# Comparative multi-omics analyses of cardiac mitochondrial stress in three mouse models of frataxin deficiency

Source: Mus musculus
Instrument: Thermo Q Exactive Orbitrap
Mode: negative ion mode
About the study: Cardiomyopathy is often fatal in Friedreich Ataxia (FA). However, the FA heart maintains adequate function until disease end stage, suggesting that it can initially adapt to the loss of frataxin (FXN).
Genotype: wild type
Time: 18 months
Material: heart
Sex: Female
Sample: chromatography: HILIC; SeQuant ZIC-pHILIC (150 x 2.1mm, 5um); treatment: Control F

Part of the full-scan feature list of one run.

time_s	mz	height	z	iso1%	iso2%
386	134.990	1.8e4	-	-	-
386	152.071	1.7e4	-	-	-
386	108.974	1.7e4	-	-	-
387	192.990	1.8e5	-	-	-
387	299.037	9.0e4	-	-	-
387	293.020	8.3e4	-	-	-
387	375.023	7.0e4	-	-	-
387	135.027	3.3e4	-	-	-
387	359.046	3.3e4	-	-	-
387	112.982	2.0e4	-	-	-
387	167.071	1.9e4	-	-	-
387	234.098	1.9e4	-	-	-
387	250.948	1.7e4	-	-	-
388	148.906	1.4e5	-	-	-
388	190.072	8.5e4	-	-	-
388	321.019	3.9e4	-	-	-
388	397.005	2.5e4	-	-	-
388	350.979	2.2e4	-	-	-
388	159.899	2.0e4	-	-	-
388	197.082	1.9e4	-	-	-
389	239.060	2.1e4	-	-	-
391	210.054	2.5e4	-	-	-
391	119.039	1.6e4	-	-	-
392	135.895	8.6e4	-	-	-
392	158.939	1.7e4	-	-	-
392	177.055	1.7e4	-	-	-
393	98.967	6.4e4	-	-	-
393	204.066	4.5e4	-	-	-
393	132.900	4.0e4	-	-	-
393	109.000	3.8e4	-	-	-
393	283.082	3.2e4	-	-	-
393	137.892	2.8e4	-	-	-
393	323.146	2.2e4	-	-	-
393	155.874	1.9e4	-	-	-
394	210.983	1.6e5	-	-	-
394	99.006	8.6e4	-	-	-
394	73.970	4.7e4	-	-	-
394	305.023	2.7e4	-	-	-
394	246.981	2.2e4	-	-	-
394	174.077	2.1e4	-	-	-
394	166.994	1.7e4	-	-	-
394	160.977	1.6e4	-	-	-
396	381.009	6.5e4	-	-	-
396	283.028	5.9e4	-	-	-
396	181.009	4.3e4	-	-	-
396	170.833	3.6e4	-	-	-
396	274.962	2.9e4	-	-	-
396	359.014	2.9e4	-	-	-
396	456.995	2.5e4	-	-	-
396	237.008	2.3e4	-	-	-
396	463.012	2.3e4	-	-	-
396	168.041	2.0e4	-	-	-
396	204.034	1.9e4	-	-	-
396	97.041	1.7e4	-	-	-
397	226.083	3.7e4	-	-	-
397	284.990	3.1e4	-	-	-
397	209.989	3.0e4	-	-	-
397	168.836	2.6e4	-	-	-
397	365.031	2.3e4	-	-	-
398	228.064	5.2e4	-	-	-
398	162.023	3.5e4	-	-	-
398	93.009	1.8e4	-	-	-
398	137.967	1.7e4	-	-	-
400	149.989	5.2e4	-	-	-
400	252.109	4.0e4	-	-	-
400	132.982	3.9e4	-	-	-
400	256.996	3.4e4	-	-	-
400	164.994	2.5e4	-	-	-
400	106.041	2.1e4	-	-	-
400	301.981	1.6e4	-	-	-
401	229.048	8.4e4	-	-	-
401	374.992	3.9e4	-	-	-
401	121.944	3.1e4	-	-	-
401	144.038	1.8e4	-	-	-
402	239.077	8.2e4	-	-	-
402	193.072	7.5e4	-	-	-
402	143.991	6.0e4	-	-	-
402	219.977	4.1e4	-	-	-
402	272.125	2.6e4	-	-	-
402	231.045	2.5e4	-	-	-
402	172.830	2.1e4	-	-	-
403	164.063	3.2e4	-	-	-
403	192.103	2.0e4	-	-	-
403	328.078	1.6e4	-	-	-
405	404.064	4.9e4	-	-	-
405	175.051	2.6e4	-	-	-
405	137.010	2.3e4	-	-	-
405	100.012	1.9e4	-	-	-
406	246.075	1.2e5	-	-	-
406	322.061	7.6e4	-	-	-
406	222.030	3.1e4	-	-	-
406	183.077	2.2e4	-	-	-
406	194.906	1.9e4	-	-	-
407	147.045	1.1e5	-	-	-
407	306.083	3.0e4	-	-	-
407	136.015	2.1e4	-	-	-
408	142.998	5.4e4	-	-	-
408	253.031	2.9e4	-	-	-
408	269.026	2.4e4	-	-	-
408	204.063	2.3e4	-	-	-
408	232.059	1.6e4	-	-	-
410	249.049	6.0e4	-	-	-
410	228.000	2.7e4	-	-	-
410	76.012	1.9e4	-	-	-
410	125.061	1.6e4	-	-	-
411	242.007	4.1e4	-	-	-
411	164.066	3.6e4	-	-	-
411	302.135	2.4e4	-	-	-
411	222.077	2.0e4	-	-	-
412	103.004	6.0e4	-	-	-
412	175.025	2.1e4	-	-	-
412	187.134	1.9e4	-	-	-
412	143.054	1.9e4	-	-	-
412	113.027	1.7e4	-	-	-
413	163.018	8.8e4	-	-	-
413	356.098	2.7e4	-	-	-
413	155.010	2.4e4	-	-	-
413	164.028	2.0e4	-	-	-
413	260.059	1.9e4	-	-	-
413	119.039	1.6e4	-	-	-
415	146.046	9.1e4	-	-	-
415	201.088	7.4e4	-	-	-
415	136.007	2.7e4	-	-	-
415	147.946	2.4e4	-	-	-
416	338.088	1.6e5	1	14	-
416	130.081	5.9e4	-	-	-
416	154.062	3.0e4	-	-	-
416	154.037	2.9e4	-	-	-
416	161.010	2.4e4	-	-	-
416	186.077	2.3e4	-	-	-
416	132.868	2.1e4	-	-	-
416	355.115	2.1e4	-	-	-
416	257.089	1.9e4	-	-	-
416	217.014	1.6e4	-	-	-
416	330.117	1.6e4	-	-	-
417	465.245	3.8e4	-	-	-
417	114.030	3.0e4	-	-	-
417	195.041	2.4e4	-	-	-
417	82.972	2.1e4	-	-	-
417	284.111	1.9e4	-	-	-
417	178.064	1.9e4	-	-	-
418	144.103	9.2e4	-	-	-
418	668.360	6.1e4	-	-	-
418	670.340	3.7e4	-	-	-
418	204.124	2.3e4	-	-	-
418	168.041	1.9e4	-	-	-
418	163.072	1.7e4	-	-	-
420	218.140	1.6e5	1	11	-
420	142.998	1.3e5	-	-	-
420	213.124	1.3e5	-	-	-
420	169.098	1.2e5	-	-	-
420	304.104	1.0e5	-	-	-
420	160.061	7.3e4	-	-	-
420	325.107	7.1e4	-	-	-
420	138.031	5.8e4	-	-	-
420	248.114	4.8e4	-	-	-
420	420.119	4.5e4	-	-	-
420	145.062	4.3e4	-	-	-
420	125.900	4.1e4	-	-	-
420	187.061	3.4e4	-	-	-
420	163.061	3.0e4	-	-	-
420	333.203	2.6e4	-	-	-
420	287.002	2.5e4	-	-	-
420	198.041	2.2e4	-	-	-
420	644.315	2.1e4	-	-	-
420	88.012	1.9e4	-	-	-
420	293.176	1.8e4	-	-	-
420	127.897	1.7e4	-	-	-
421	188.093	7.3e4	-	-	-
421	110.976	5.8e4	-	-	-
421	137.986	5.7e4	-	-	-
421	306.029	4.2e4	-	-	-
421	134.074	3.8e4	-	-	-
421	94.981	2.3e4	-	-	-
421	273.182	2.2e4	-	-	-
421	166.018	2.1e4	-	-	-
421	208.029	2.0e4	-	-	-
421	231.087	1.9e4	-	-	-
421	297.243	1.8e4	-	-	-
421	185.057	1.6e4	-	-	-
422	212.090	1.1e5	-	-	-
422	215.103	2.8e4	-	-	-
422	172.025	2.3e4	-	-	-
422	195.033	1.9e4	-	-	-
422	220.119	1.8e4	-	-	-
423	130.083	8.9e4	-	-	-
423	344.132	7.6e4	-	-	-
423	288.076	5.6e4	-	-	-
423	151.007	4.1e4	-	-	-
423	358.114	3.5e4	-	-	-
423	547.248	2.5e4	-	-	-
423	175.061	2.5e4	-	-	-
423	177.034	2.3e4	-	-	-
424	226.012	1.3e5	-	-	-
424	239.140	2.7e4	-	-	-
424	152.071	2.5e4	-	-	-
424	272.099	1.9e4	-	-	-
426	165.055	3.2e4	-	-	-
426	673.303	2.5e4	-	-	-
426	269.212	2.3e4	-	-	-
426	462.191	1.8e4	-	-	-
427	470.189	1.1e5	1	20	-
427	552.192	4.1e4	-	-	-
427	141.011	1.6e4	-	-	-
428	150.001	7.5e4	-	-	-
428	307.105	2.9e4	-	-	-
428	187.015	2.6e4	-	-	-
428	194.988	2.1e4	-	-	-
428	132.982	2.0e4	-	-	-
429	176.093	1.6e5	-	-	-
429	125.900	3.4e4	-	-	-
429	162.077	2.9e4	-	-	-
429	102.028	2.5e4	-	-	-
429	185.045	2.0e4	-	-	-
431	738.270	2.9e4	-	-	-
431	384.152	2.9e4	-	-	-
431	132.038	2.4e4	-	-	-
431	118.030	2.0e4	-	-	-
431	128.018	1.9e4	-	-	-
431	119.947	1.9e4	-	-	-
431	155.108	1.6e4	-	-	-
432	267.058	6.3e4	-	-	-
432	267.085	5.4e4	-	-	-
432	218.112	4.9e4	-	-	-
432	267.093	2.6e4	-	-	-
432	365.050	2.5e4	-	-	-
432	218.019	2.1e4	-	-	-
432	148.023	2.1e4	-	-	-
432	192.103	2.1e4	-	-	-
432	106.041	2.0e4	-	-	-
432	277.144	2.0e4	-	-	-
432	227.165	1.9e4	-	-	-
432	266.959	1.8e4	-	-	-
432	191.046	1.8e4	-	-	-
433	300.106	1.2e5	-	-	-
433	146.082	7.8e4	-	-	-
433	508.165	6.8e4	-	-	-
433	219.101	3.8e4	-	-	-
433	633.121	3.6e4	-	-	-
433	803.233	2.7e4	-	-	-
433	211.097	2.3e4	-	-	-
433	584.152	2.2e4	-	-	-
433	231.087	2.1e4	-	-	-
433	215.129	1.7e4	-	-	-
434	557.135	1.4e5	1	29	-
434	352.051	5.4e4	-	-	-
434	459.196	3.5e4	-	-	-
434	754.263	2.6e4	-	-	-
434	571.130	2.5e4	-	-	-
434	108.997	2.4e4	-	-	-
435	425.063	1.0e5	1	20	-
435	318.028	6.4e4	-	-	-
435	303.081	5.6e4	-	-	-
435	376.092	4.8e4	-	-	-
435	459.618	4.0e4	-	-	-
435	409.085	3.1e4	-	-	-
435	176.056	2.8e4	-	-	-
435	177.048	2.6e4	-	-	-
435	825.216	2.1e4	-	-	-
435	239.060	2.1e4	-	-	-
435	195.041	1.7e4	-	-	-
435	189.004	1.6e4	-	-	-
435	119.039	1.6e4	-	-	-
437	268.070	9.9e4	-	-	-
437	332.096	6.1e4	-	-	-
437	409.146	4.3e4	-	-	-
437	276.062	3.8e4	-	-	-
437	121.040	3.0e4	-	-	-
437	179.071	2.5e4	-	-	-
437	130.061	2.4e4	-	-	-
437	218.189	2.2e4	-	-	-
437	120.996	2.2e4	-	-	-
437	234.976	2.0e4	-	-	-
437	191.035	2.0e4	-	-	-
437	234.098	1.8e4	-	-	-
437	509.169	1.7e4	-	-	-
438	304.062	6.5e4	-	-	-
438	431.079	4.7e4	-	-	-
438	335.061	3.3e4	-	-	-
438	174.019	2.1e4	-	-	-
438	161.010	1.9e4	-	-	-
439	351.035	5.4e4	-	-	-
439	174.056	1.7e4	-	-	-
440	514.215	5.3e4	-	-	-
440	325.032	4.5e4	-	-	-
440	125.900	4.4e4	-	-	-
440	507.065	3.2e4	-	-	-
440	131.084	1.9e4	-	-	-
440	130.126	1.6e4	-	-	-
442	246.134	4.3e4	-	-	-
442	202.145	4.1e4	-	-	-
443	176.046	6.7e4	-	-	-
443	130.042	5.0e4	-	-	-
443	149.988	4.5e4	-	-	-
443	130.082	4.2e4	-	-	-
443	388.159	2.4e4	-	-	-
443	117.075	2.3e4	-	-	-
443	125.044	2.2e4	-	-	-
443	127.897	2.0e4	-	-	-
444	273.997	3.6e4	-	-	-
444	179.014	3.4e4	-	-	-
444	130.083	3.0e4	-	-	-
444	109.008	3.0e4	-	-	-
444	185.043	2.8e4	-	-	-
444	292.140	2.7e4	-	-	-
444	105.038	2.1e4	-	-	-
444	272.099	1.8e4	-	-	-
445	167.932	1.3e5	-	-	-
445	177.088	8.8e4	-	-	-
445	212.090	6.0e4	-	-	-
445	169.929	4.7e4	-	-	-
445	288.077	3.7e4	-	-	-
445	147.066	3.5e4	-	-	-
445	215.994	1.9e4	-	-	-
448	84.951	1.3e5	-	-	-
448	256.971	9.1e4	-	-	-
448	150.001	7.2e4	-	-	-
448	219.014	7.1e4	-	-	-
448	221.025	6.3e4	-	-	-
448	114.030	3.2e4	-	-	-
448	146.908	2.8e4	-	-	-
448	188.897	2.7e4	-	-	-
448	131.054	2.7e4	-	-	-
448	143.054	1.8e4	-	-	-
449	258.967	3.0e4	-	-	-
449	85.004	1.8e4	-	-	-
449	190.894	1.7e4	-	-	-
450	149.989	4.3e4	-	-	-
450	132.982	3.6e4	-	-	-
450	330.999	2.1e4	-	-	-
450	200.056	1.8e4	-	-	-
450	266.089	1.6e4	-	-	-
452	248.021	2.9e4	-	-	-
452	191.046	2.2e4	-	-	-
452	181.009	2.0e4	-	-	-
452	157.025	1.6e4	-	-	-
453	381.009	7.0e4	-	-	-
453	374.992	6.4e4	-	-	-
453	118.969	4.4e4	-	-	-
453	250.995	3.3e4	-	-	-
453	456.995	3.2e4	-	-	-
453	256.996	2.2e4	-	-	-
453	365.031	1.9e4	-	-	-
454	174.992	1.7e5	-	-	-
454	223.020	6.6e4	-	-	-
454	463.012	2.5e4	-	-	-
455	194.955	3.3e4	-	-	-
455	133.041	3.2e4	-	-	-
455	185.057	2.0e4	-	-	-
455	160.977	1.8e4	-	-	-
457	149.988	5.2e4	-	-	-
457	125.900	3.7e4	-	-	-
457	274.962	3.4e4	-	-	-
457	109.001	2.7e4	-	-	-
457	141.011	1.9e4	-	-	-
457	441.017	1.9e4	-	-	-
457	195.041	1.8e4	-	-	-
457	324.007	1.7e4	-	-	-
457	190.072	1.7e4	-	-	-
457	164.028	1.7e4	-	-	-
457	112.982	1.7e4	-	-	-
458	283.028	7.2e4	-	-	-
458	358.045	3.7e4	-	-	-
458	305.023	2.5e4	-	-	-
458	269.212	2.2e4	-	-	-
458	300.009	2.2e4	-	-	-
459	187.010	7.4e4	-	-	-
459	220.996	5.2e4	-	-	-
459	359.015	4.2e4	-	-	-
459	284.990	3.5e4	-	-	-
459	119.025	2.8e4	-	-	-
459	121.041	2.6e4	-	-	-
459	175.025	2.5e4	-	-	-
459	128.010	2.4e4	-	-	-
459	301.980	2.3e4	-	-	-
459	231.978	1.8e4	-	-	-
459	113.027	1.8e4	-	-	-
461	145.062	3.6e4	-	-	-
461	177.048	2.8e4	-	-	-
461	346.055	2.6e4	-	-	-
461	114.002	2.5e4	-	-	-
461	112.990	2.4e4	-	-	-
461	288.120	2.2e4	-	-	-
461	119.039	2.0e4	-	-	-
461	171.041	1.8e4	-	-	-
462	185.043	1.4e5	-	-	-
462	261.029	9.6e4	-	-	-
462	192.088	4.1e4	-	-	-
462	176.981	3.1e4	-	-	-
462	138.028	2.2e4	-	-	-
463	361.072	4.8e4	-	-	-
463	277.056	3.5e4	-	-	-
463	343.032	2.7e4	-	-	-
463	112.012	2.6e4	-	-	-
463	170.082	2.4e4	-	-	-
463	164.994	2.1e4	-	-	-
463	137.010	1.7e4	-	-	-
464	228.009	1.2e5	-	-	-
464	255.019	1.0e5	-	-	-
464	215.073	3.0e4	-	-	-
